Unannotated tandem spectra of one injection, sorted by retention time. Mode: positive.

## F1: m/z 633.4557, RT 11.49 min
  Mz: 123.0412 | rel: 39
  Mz: 183.0673 | rel: 25
  Mz: 193.0834 | rel: 30
  Mz: 197.0774 | rel: 74
  Mz: 211.0937 | rel: 33
  Mz: 223.0942 | rel: 38
  Mz: 235.1338 | rel: 25
  Mz: 237.1107 | rel: 44
  Mz: 251.1239 | rel: 24
  Mz: 253.1428 | rel: 22
  Mz: 255.1175 | rel: 38
  Mz: 296.1705 | rel: 21
  Mz: 313.1605 | rel: 22
  Mz: 329.1541 | rel: 49
  Mz: 349.1572 | rel: 26
  Mz: 496.3763 | rel: 33
  Mz: 630.4039 | rel: 21
  Mz: 630.5511 | rel: 31
  Mz: 631.3209 | rel: 39
  Mz: 631.4073 | rel: 28
  Mz: 631.4590 | rel: 41
  Mz: 633.4550 | rel: 1000

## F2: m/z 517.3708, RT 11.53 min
  Mz: 123.0408 | rel: 50
  Mz: 137.0562 | rel: 28
  Mz: 177.0870 | rel: 13
  Mz: 181.0844 | rel: 39
  Mz: 183.0607 | rel: 14
  Mz: 193.0838 | rel: 10
  Mz: 197.0797 | rel: 28
  Mz: 211.0914 | rel: 16
  Mz: 221.1143 | rel: 11
  Mz: 235.1295 | rel: 10
  Mz: 237.1090 | rel: 18
  Mz: 251.1261 | rel: 20
  Mz: 255.1212 | rel: 19
  Mz: 263.1294 | rel: 10
  Mz: 295.1475 | rel: 16
  Mz: 326.1599 | rel: 11
  Mz: 349.1851 | rel: 11
  Mz: 514.4003 | rel: 13
  Mz: 515.3552 | rel: 42
  Mz: 515.3989 | rel: 22
  Mz: 515.4468 | rel: 17
  Mz: 517.3707 | rel: 1000

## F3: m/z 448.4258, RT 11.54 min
  Mz: 83.0610 | rel: 51
  Mz: 95.0609 | rel: 786
  Mz: 112.0870 | rel: 875
  Mz: 113.0889 | rel: 117
  Mz: 137.0577 | rel: 69
  Mz: 177.0874 | rel: 69
  Mz: 191.0707 | rel: 121
  Mz: 209.0813 | rel: 93
  Mz: 237.1076 | rel: 72
  Mz: 263.1320 | rel: 69
  Mz: 293.1345 | rel: 59
  Mz: 333.2017 | rel: 75
  Mz: 337.1677 | rel: 51
  Mz: 349.2005 | rel: 61
  Mz: 375.2130 | rel: 59
  Mz: 389.1943 | rel: 91
  Mz: 389.2993 | rel: 87
  Mz: 391.2166 | rel: 55
  Mz: 445.3207 | rel: 137
  Mz: 445.3444 | rel: 149
  Mz: 446.3117 | rel: 139
  Mz: 448.4249 | rel: 1000

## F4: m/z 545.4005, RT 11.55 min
  Mz: 123.0398 | rel: 49
  Mz: 137.0559 | rel: 10
  Mz: 181.0828 | rel: 39
  Mz: 183.0608 | rel: 10
  Mz: 193.0819 | rel: 10
  Mz: 195.0986 | rel: 16
  Mz: 209.0764 | rel: 29
  Mz: 223.0928 | rel: 14
  Mz: 275.0961 | rel: 10
  Mz: 283.1157 | rel: 12
  Mz: 310.1318 | rel: 11
  Mz: 321.1274 | rel: 10
  Mz: 379.2082 | rel: 11
  Mz: 485.3691 | rel: 10
  Mz: 487.3788 | rel: 10
  Mz: 542.3045 | rel: 16
  Mz: 543.2994 | rel: 14
  Mz: 543.3834 | rel: 40
  Mz: 543.4395 | rel: 14
  Mz: 545.4019 | rel: 1000

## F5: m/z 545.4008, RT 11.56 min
  Mz: 121.0626 | rel: 10
  Mz: 123.0426 | rel: 43
  Mz: 137.0582 | rel: 18
  Mz: 164.0785 | rel: 9
  Mz: 181.0829 | rel: 24
  Mz: 193.0820 | rel: 20
  Mz: 195.0990 | rel: 22
  Mz: 197.0781 | rel: 13
  Mz: 208.1009 | rel: 10
  Mz: 209.0820 | rel: 24
  Mz: 211.0961 | rel: 10
  Mz: 255.1193 | rel: 16
  Mz: 267.1208 | rel: 19
  Mz: 297.1300 | rel: 11
  Mz: 349.1813 | rel: 10
  Mz: 487.3793 | rel: 20
  Mz: 543.2719 | rel: 10
  Mz: 543.3387 | rel: 19
  Mz: 543.3724 | rel: 18
  Mz: 543.4290 | rel: 14
  Mz: 543.4689 | rel: 14
  Mz: 545.4017 | rel: 1000

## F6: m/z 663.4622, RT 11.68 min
  Mz: 123.0410 | rel: 24
  Mz: 132.9898 | rel: 19
  Mz: 137.0577 | rel: 33
  Mz: 179.0668 | rel: 22
  Mz: 181.0819 | rel: 25
  Mz: 197.0759 | rel: 17
  Mz: 211.0952 | rel: 16
  Mz: 237.1115 | rel: 26
  Mz: 297.1334 | rel: 20
  Mz: 325.1587 | rel: 19
  Mz: 383.1403 | rel: 28
  Mz: 439.2062 | rel: 72
  Mz: 440.2100 | rel: 20
  Mz: 495.2650 | rel: 212
  Mz: 496.2723 | rel: 54
  Mz: 551.3329 | rel: 151
  Mz: 552.3342 | rel: 43
  Mz: 607.3907 | rel: 101
  Mz: 608.3961 | rel: 31
  Mz: 661.3412 | rel: 20
  Mz: 661.4459 | rel: 36
  Mz: 663.4658 | rel: 1000

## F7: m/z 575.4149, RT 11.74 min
  Mz: 123.0409 | rel: 18
  Mz: 137.0571 | rel: 25
  Mz: 181.0820 | rel: 11
  Mz: 183.0633 | rel: 12
  Mz: 193.0825 | rel: 7
  Mz: 195.0995 | rel: 20
  Mz: 197.0787 | rel: 15
  Mz: 207.0583 | rel: 7
  Mz: 237.1113 | rel: 10
  Mz: 239.0873 | rel: 9
  Mz: 267.1228 | rel: 9
  Mz: 271.1161 | rel: 8
  Mz: 289.1421 | rel: 10
  Mz: 303.1588 | rel: 8
  Mz: 309.1688 | rel: 9
  Mz: 389.1963 | rel: 7
  Mz: 572.3221 | rel: 9
  Mz: 573.3068 | rel: 17
  Mz: 573.3525 | rel: 11
  Mz: 573.4006 | rel: 22
  Mz: 573.4813 | rel: 15
  Mz: 575.4136 | rel: 1000

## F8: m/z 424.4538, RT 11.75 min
  Mz: 88.0765 | rel: 7
  Mz: 158.1544 | rel: 9
  Mz: 354.3749 | rel: 131
  Mz: 355.3776 | rel: 30
  Mz: 424.4537 | rel: 1000

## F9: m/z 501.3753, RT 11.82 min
  Mz: 123.0408 | rel: 48
  Mz: 137.0561 | rel: 25
  Mz: 144.0816 | rel: 24
  Mz: 145.0845 | rel: 26
  Mz: 166.0822 | rel: 22
  Mz: 179.0692 | rel: 15
  Mz: 179.1058 | rel: 21
  Mz: 181.0818 | rel: 45
  Mz: 195.1009 | rel: 20
  Mz: 197.0783 | rel: 29
  Mz: 223.0948 | rel: 16
  Mz: 235.1299 | rel: 15
  Mz: 239.0870 | rel: 17
  Mz: 253.1383 | rel: 17
  Mz: 263.1257 | rel: 17
  Mz: 267.1187 | rel: 19
  Mz: 295.1510 | rel: 18
  Mz: 371.2061 | rel: 16
  Mz: 499.2536 | rel: 23
  Mz: 499.3702 | rel: 23
  Mz: 499.4248 | rel: 15
  Mz: 501.3745 | rel: 1000

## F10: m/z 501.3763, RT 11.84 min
  Mz: 123.0413 | rel: 40
  Mz: 137.0571 | rel: 18
  Mz: 139.0727 | rel: 16
  Mz: 144.0800 | rel: 28
  Mz: 177.0879 | rel: 11
  Mz: 179.0985 | rel: 13
  Mz: 181.0823 | rel: 29
  Mz: 183.0640 | rel: 12
  Mz: 193.0852 | rel: 12
  Mz: 195.1019 | rel: 20
  Mz: 197.0791 | rel: 15
  Mz: 205.0828 | rel: 17
  Mz: 209.0801 | rel: 27
  Mz: 223.0927 | rel: 18
  Mz: 237.1094 | rel: 28
  Mz: 237.1457 | rel: 12
  Mz: 295.1534 | rel: 26
  Mz: 498.3857 | rel: 12
  Mz: 499.2550 | rel: 19
  Mz: 499.2861 | rel: 14
  Mz: 499.3568 | rel: 21
  Mz: 501.3757 | rel: 1000

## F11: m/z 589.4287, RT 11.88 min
  Mz: 123.0392 | rel: 61
  Mz: 137.0568 | rel: 27
  Mz: 179.0672 | rel: 19
  Mz: 181.0829 | rel: 34
  Mz: 193.0856 | rel: 36
  Mz: 195.0994 | rel: 25
  Mz: 197.0777 | rel: 33
  Mz: 209.0785 | rel: 15
  Mz: 211.0929 | rel: 43
  Mz: 235.1329 | rel: 28
  Mz: 237.1103 | rel: 17
  Mz: 251.1273 | rel: 17
  Mz: 283.1164 | rel: 14
  Mz: 325.1621 | rel: 14
  Mz: 329.1593 | rel: 20
  Mz: 341.1536 | rel: 20
  Mz: 369.1825 | rel: 19
  Mz: 587.3080 | rel: 15
  Mz: 587.4211 | rel: 21
  Mz: 587.5030 | rel: 31
  Mz: 587.5501 | rel: 14
  Mz: 589.4282 | rel: 1000

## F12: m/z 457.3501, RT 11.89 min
  Mz: 123.0420 | rel: 84
  Mz: 137.0558 | rel: 40
  Mz: 165.0511 | rel: 16
  Mz: 179.0651 | rel: 24
  Mz: 181.0826 | rel: 25
  Mz: 193.0844 | rel: 16
  Mz: 195.1008 | rel: 19
  Mz: 209.0787 | rel: 22
  Mz: 211.0918 | rel: 24
  Mz: 237.1107 | rel: 23
  Mz: 237.1466 | rel: 16
  Mz: 253.1055 | rel: 19
  Mz: 253.1394 | rel: 29
  Mz: 255.1212 | rel: 16
  Mz: 261.1319 | rel: 17
  Mz: 267.1187 | rel: 20
  Mz: 269.1351 | rel: 29
  Mz: 293.1397 | rel: 18
  Mz: 295.1537 | rel: 16
  Mz: 325.1604 | rel: 31
  Mz: 455.3292 | rel: 18
  Mz: 457.3494 | rel: 1000

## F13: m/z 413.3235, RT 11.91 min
  Mz: 121.0596 | rel: 20
  Mz: 123.0416 | rel: 36
  Mz: 137.0593 | rel: 31
  Mz: 165.0529 | rel: 23
  Mz: 169.0482 | rel: 21
  Mz: 179.0679 | rel: 20
  Mz: 181.0834 | rel: 31
  Mz: 209.0794 | rel: 36
  Mz: 223.0945 | rel: 48
  Mz: 237.1151 | rel: 23
  Mz: 239.0911 | rel: 15
  Mz: 251.0916 | rel: 19
  Mz: 255.1322 | rel: 15
  Mz: 267.1234 | rel: 25
  Mz: 279.1550 | rel: 17
  Mz: 295.1530 | rel: 20
  Mz: 323.1403 | rel: 17
  Mz: 353.1947 | rel: 19
  Mz: 411.2385 | rel: 15
  Mz: 413.3239 | rel: 1000

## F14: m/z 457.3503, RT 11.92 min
  Mz: 121.0625 | rel: 22
  Mz: 123.0411 | rel: 77
  Mz: 137.0584 | rel: 21
  Mz: 181.0860 | rel: 23
  Mz: 183.0643 | rel: 19
  Mz: 193.0824 | rel: 27
  Mz: 195.0984 | rel: 25
  Mz: 197.0796 | rel: 34
  Mz: 209.0790 | rel: 34
  Mz: 211.0948 | rel: 28
  Mz: 225.0754 | rel: 22
  Mz: 235.1344 | rel: 17
  Mz: 237.1121 | rel: 22
  Mz: 253.1414 | rel: 18
  Mz: 261.1331 | rel: 16
  Mz: 267.1220 | rel: 17
  Mz: 293.1411 | rel: 16
  Mz: 325.1638 | rel: 41
  Mz: 455.2151 | rel: 23
  Mz: 455.2589 | rel: 18
  Mz: 455.3382 | rel: 22
  Mz: 457.3503 | rel: 1000

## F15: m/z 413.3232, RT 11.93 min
  Mz: 121.0594 | rel: 18
  Mz: 123.0410 | rel: 68
  Mz: 138.0630 | rel: 23
  Mz: 164.0820 | rel: 23
  Mz: 179.0680 | rel: 24
  Mz: 181.0840 | rel: 44
  Mz: 193.0830 | rel: 35
  Mz: 197.0773 | rel: 36
  Mz: 209.0748 | rel: 54
  Mz: 210.0808 | rel: 18
  Mz: 221.1155 | rel: 23
  Mz: 223.0954 | rel: 71
  Mz: 265.1034 | rel: 24
  Mz: 267.1198 | rel: 18
  Mz: 269.1364 | rel: 19
  Mz: 279.1645 | rel: 36
  Mz: 411.1942 | rel: 25
  Mz: 411.2347 | rel: 35
  Mz: 413.3241 | rel: 1000

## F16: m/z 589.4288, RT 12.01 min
  Mz: 123.0424 | rel: 68
  Mz: 137.0579 | rel: 24
  Mz: 163.0716 | rel: 18
  Mz: 181.0796 | rel: 30
  Mz: 193.0851 | rel: 30
  Mz: 195.0999 | rel: 20
  Mz: 197.0781 | rel: 47
  Mz: 209.0773 | rel: 26
  Mz: 211.0898 | rel: 14
  Mz: 223.0941 | rel: 14
  Mz: 237.1101 | rel: 33
  Mz: 255.1227 | rel: 22
  Mz: 277.1361 | rel: 15
  Mz: 291.1429 | rel: 13
  Mz: 329.1592 | rel: 23
  Mz: 341.1567 | rel: 14
  Mz: 343.1632 | rel: 18
  Mz: 586.4844 | rel: 15
  Mz: 587.2856 | rel: 26
  Mz: 587.4026 | rel: 22
  Mz: 587.4664 | rel: 24
  Mz: 589.4298 | rel: 1000

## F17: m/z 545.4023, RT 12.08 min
  Mz: 123.0394 | rel: 18
  Mz: 137.0563 | rel: 19
  Mz: 165.0847 | rel: 13
  Mz: 179.0654 | rel: 11
  Mz: 181.0828 | rel: 31
  Mz: 193.0813 | rel: 17
  Mz: 197.0793 | rel: 15
  Mz: 209.0768 | rel: 38
  Mz: 223.0926 | rel: 11
  Mz: 237.1081 | rel: 16
  Mz: 255.1184 | rel: 15
  Mz: 281.0970 | rel: 11
  Mz: 307.1554 | rel: 12
  Mz: 341.1484 | rel: 14
  Mz: 349.1810 | rel: 15
  Mz: 445.3634 | rel: 11
  Mz: 475.2531 | rel: 11
  Mz: 487.3806 | rel: 18
  Mz: 543.3157 | rel: 23
  Mz: 543.3919 | rel: 22
  Mz: 543.4393 | rel: 22
  Mz: 545.4033 | rel: 1000

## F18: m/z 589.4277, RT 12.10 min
  Mz: 121.0620 | rel: 19
  Mz: 123.0408 | rel: 45
  Mz: 137.0559 | rel: 31
  Mz: 165.0881 | rel: 17
  Mz: 179.0679 | rel: 23
  Mz: 181.0832 | rel: 44
  Mz: 193.0836 | rel: 34
  Mz: 195.1001 | rel: 28
  Mz: 207.1047 | rel: 18
  Mz: 209.0786 | rel: 26
  Mz: 237.1085 | rel: 24
  Mz: 255.1219 | rel: 34
  Mz: 265.1068 | rel: 22
  Mz: 269.1365 | rel: 23
  Mz: 311.1460 | rel: 25
  Mz: 325.1633 | rel: 20
  Mz: 461.2374 | rel: 18
  Mz: 587.2985 | rel: 34
  Mz: 587.4009 | rel: 33
  Mz: 587.4840 | rel: 22
  Mz: 587.5463 | rel: 18
  Mz: 589.4283 | rel: 1000

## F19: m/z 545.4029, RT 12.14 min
  Mz: 123.0414 | rel: 59
  Mz: 137.0566 | rel: 12
  Mz: 138.0685 | rel: 17
  Mz: 179.0673 | rel: 15
  Mz: 181.0843 | rel: 40
  Mz: 195.1001 | rel: 18
  Mz: 197.0759 | rel: 25
  Mz: 207.0987 | rel: 12
  Mz: 209.0795 | rel: 30
  Mz: 211.0929 | rel: 14
  Mz: 223.0931 | rel: 16
  Mz: 237.1104 | rel: 31
  Mz: 255.1223 | rel: 16
  Mz: 261.1098 | rel: 13
  Mz: 265.1393 | rel: 13
  Mz: 267.1043 | rel: 13
  Mz: 287.1224 | rel: 12
  Mz: 293.1298 | rel: 13
  Mz: 385.1885 | rel: 13
  Mz: 543.3936 | rel: 16
  Mz: 543.4329 | rel: 34
  Mz: 545.4027 | rel: 1000

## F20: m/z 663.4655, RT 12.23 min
  Mz: 123.0392 | rel: 31
  Mz: 137.0553 | rel: 29
  Mz: 163.0727 | rel: 23
  Mz: 181.0826 | rel: 23
  Mz: 195.1001 | rel: 49
  Mz: 197.0798 | rel: 26
  Mz: 209.0802 | rel: 50
  Mz: 211.0923 | rel: 17
  Mz: 239.0894 | rel: 17
  Mz: 251.1267 | rel: 16
  Mz: 255.1217 | rel: 22
  Mz: 265.1785 | rel: 17
  Mz: 271.1110 | rel: 18
  Mz: 295.1504 | rel: 27
  Mz: 307.1182 | rel: 18
  Mz: 323.1440 | rel: 23
  Mz: 345.1608 | rel: 17
  Mz: 495.2676 | rel: 16
  Mz: 605.2784 | rel: 17
  Mz: 661.3700 | rel: 31
  Mz: 661.5294 | rel: 31
  Mz: 663.4651 | rel: 1000

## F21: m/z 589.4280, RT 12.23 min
  Mz: 123.0400 | rel: 37
  Mz: 137.0579 | rel: 27
  Mz: 179.0658 | rel: 20
  Mz: 179.1042 | rel: 19
  Mz: 181.0865 | rel: 37
  Mz: 193.0861 | rel: 25
  Mz: 195.0974 | rel: 34
  Mz: 197.0756 | rel: 35
  Mz: 209.0757 | rel: 43
  Mz: 223.0901 | rel: 20
  Mz: 235.1271 | rel: 21
  Mz: 255.1184 | rel: 38
  Mz: 269.1347 | rel: 24
  Mz: 285.1319 | rel: 18
  Mz: 311.1488 | rel: 21
  Mz: 329.1565 | rel: 29
  Mz: 587.2737 | rel: 31
  Mz: 587.3184 | rel: 24
  Mz: 587.3830 | rel: 28
  Mz: 587.4716 | rel: 27
  Mz: 587.5531 | rel: 39
  Mz: 589.4296 | rel: 1000

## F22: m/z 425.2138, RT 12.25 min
  Mz: 121.0613 | rel: 308
  Mz: 123.0419 | rel: 516
  Mz: 137.0555 | rel: 350
  Mz: 177.0880 | rel: 279
  Mz: 179.0684 | rel: 358
  Mz: 181.0838 | rel: 606
  Mz: 197.0806 | rel: 457
  Mz: 209.0789 | rel: 509
  Mz: 223.0913 | rel: 476
  Mz: 235.1317 | rel: 359
  Mz: 237.1105 | rel: 725
  Mz: 238.1145 | rel: 268
  Mz: 251.0893 | rel: 312
  Mz: 251.1273 | rel: 595
  Mz: 255.1242 | rel: 339
  Mz: 293.1352 | rel: 381
  Mz: 295.1520 | rel: 694
  Mz: 349.1628 | rel: 281
  Mz: 354.3756 | rel: 1000
  Mz: 423.1992 | rel: 382
  Mz: 423.2403 | rel: 273
  Mz: 425.2159 | rel: 560

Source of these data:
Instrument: maXis
Study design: Crude synthetic mixtures of N-acyl amides, made with fatty acids of different chain lengths and unsaturation, were analysed by LC-MS/MS. The spectra serve as reference standards for reverse metabolomics searches of public datasets. There is no biological comparison.
Run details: material: synthetic N-acyl amide mixture from C23:0 fatty acid; run type: standard; method: LC-MS/MS positive mode, maXis Q-ToF
Data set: Synthetic mixtures of acyl amides
Keywords: acyl amides, lipid
Accession: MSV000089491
